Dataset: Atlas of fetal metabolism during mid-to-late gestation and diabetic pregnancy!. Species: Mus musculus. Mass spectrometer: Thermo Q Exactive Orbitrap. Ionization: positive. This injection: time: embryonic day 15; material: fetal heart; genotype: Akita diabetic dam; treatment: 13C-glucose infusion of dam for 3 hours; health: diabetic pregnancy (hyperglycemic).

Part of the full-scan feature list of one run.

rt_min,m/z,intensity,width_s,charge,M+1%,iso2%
9.85,177.0509,4.6e4,16,-,-,-
9.85,621.4445,2.8e4,23,-,-,-
9.85,551.9529,1.7e4,41,-,-,-
9.85,710.3651,1.5e4,30,-,-,-
9.85,134.1178,1.4e4,23,-,-,-
9.85,183.0402,1.4e4,13,-,-,-
9.85,221.1495,1.1e4,20,-,-,-
9.85,128.0709,7.9e3,37,-,-,-
9.85,240.1710,7.3e3,41,-,-,-
9.90,521.0670,1.3e5,17,1,22,-
9.90,744.0832,7.6e4,20,1,26,-
9.90,768.0331,7.4e4,17,1,27,-
9.90,284.0838,7.1e4,17,-,-,-
9.90,543.0491,6.1e4,17,-,-,-
9.90,207.0057,5.5e4,17,-,-,-
9.90,281.0737,5.1e4,17,-,-,-
9.90,127.0393,4.4e4,17,-,-,-
9.90,472.1251,4.2e4,17,-,-,-
9.90,267.0571,4.2e4,17,-,-,-
9.90,790.0152,3.7e4,20,-,-,-
9.90,262.1393,3.6e4,20,-,-,-
9.90,364.1003,3.6e4,17,-,-,-
9.90,289.0390,3.6e4,20,-,-,-
9.90,710.0787,3.1e4,20,-,-,-
9.90,264.0473,2.9e4,20,-,-,-
9.90,621.3194,2.7e4,24,-,-,-
9.90,339.0143,2.5e4,20,-,-,-
9.90,286.0289,2.4e4,20,-,-,-
9.90,231.0369,2.3e4,31,-,-,-
9.90,306.0941,2.1e4,13,-,-,-
9.90,431.1428,1.9e4,17,-,-,-
9.90,98.9848,1.9e4,20,-,-,-
9.90,249.0466,1.7e4,17,-,-,-
9.90,173.1650,1.5e4,58,-,-,-
9.90,246.0369,1.2e4,13,-,-,-
9.90,750.0700,1.2e4,17,-,-,-
9.90,216.1233,6.2e3,23,-,-,-
9.90,213.1323,6.2e3,30,-,-,-
9.96,290.1458,7.1e4,17,-,-,-
9.96,375.1146,5.7e4,17,-,-,-
9.96,298.9929,4.6e4,20,-,-,-
9.96,402.9778,4.0e4,24,-,-,-
9.96,305.0009,3.9e4,24,-,-,-
9.96,494.1070,3.6e4,20,-,-,-
9.96,503.1040,2.6e4,17,-,-,-
9.96,621.1944,2.4e4,34,2,53,-
9.96,360.9962,2.1e4,20,-,-,-
9.96,340.0101,1.7e4,24,-,-,-
9.96,228.0262,1.6e4,13,-,-,-
9.96,204.1476,1.3e4,24,-,-,-
9.96,327.3370,1.2e4,41,-,-,-
9.96,356.0411,1.1e4,17,-,-,-
10.02,350.1557,7.2e4,17,-,-,-
10.02,277.1030,5.1e4,17,-,-,-
10.02,408.1613,5.0e4,17,-,-,-
10.02,276.1555,4.2e4,17,-,-,-
10.02,343.0539,3.5e4,17,-,-,-
10.02,304.1615,3.3e4,20,-,-,-
10.02,301.1524,3.3e4,20,-,-,-
10.02,351.0686,2.0e4,27,-,-,-
10.02,145.0973,1.5e4,57,-,-,-
10.02,475.2035,1.2e4,17,-,-,-
10.02,200.2014,7.0e3,51,-,-,-
10.02,424.9597,6.7e3,14,-,-,-
10.07,327.0798,1.3e5,17,1,12,-
10.07,212.0641,5.9e4,27,-,-,-
10.07,265.0561,5.5e4,34,-,-,-
10.07,187.0005,4.9e4,28,-,-,-
10.07,709.9351,2.7e4,58,-,-,-
10.07,538.1681,1.8e4,14,-,-,-
10.07,203.1838,1.6e4,129,-,-,-
10.07,236.9950,9.5e3,54,-,-,-
10.07,373.0504,9.4e3,14,-,-,-
10.07,462.1944,7.7e3,21,-,-,-
10.07,454.1618,7.1e3,24,-,-,-
10.07,172.1698,6.2e3,21,-,-,-
10.13,171.1857,2.4e4,57,-,-,-
10.13,204.0272,2.2e4,24,-,-,-
10.13,208.9826,2.1e4,21,-,-,-
10.13,404.0254,1.7e4,21,-,-,-
10.13,300.0383,9.2e3,14,-,-,-
10.13,183.9750,7.7e3,14,-,-,-
10.19,142.9483,1.5e5,28,-,-,-
10.19,313.0642,1.1e5,18,-,-,-
10.19,192.0505,9.0e4,18,-,-,-
10.19,218.9844,6.2e4,67,-,-,-
10.19,164.9302,3.8e4,24,-,-,-
10.19,217.9502,3.8e4,28,-,-,-
10.19,336.1400,3.3e4,17,-,-,-
10.19,220.9253,2.7e4,24,-,-,-
10.19,158.9222,2.3e4,28,-,-,-
10.19,394.1457,2.2e4,14,-,-,-
10.19,262.9071,2.2e4,21,-,-,-
10.19,260.0107,2.1e4,58,-,-,-
10.19,290.0983,2.1e4,24,-,-,-
10.19,300.8917,1.7e4,21,-,-,-
10.19,297.9167,1.5e4,51,-,-,-
10.19,239.9324,1.5e4,17,-,-,-
10.19,354.0358,1.3e4,21,-,-,-
10.19,144.9276,1.1e4,14,-,-,-
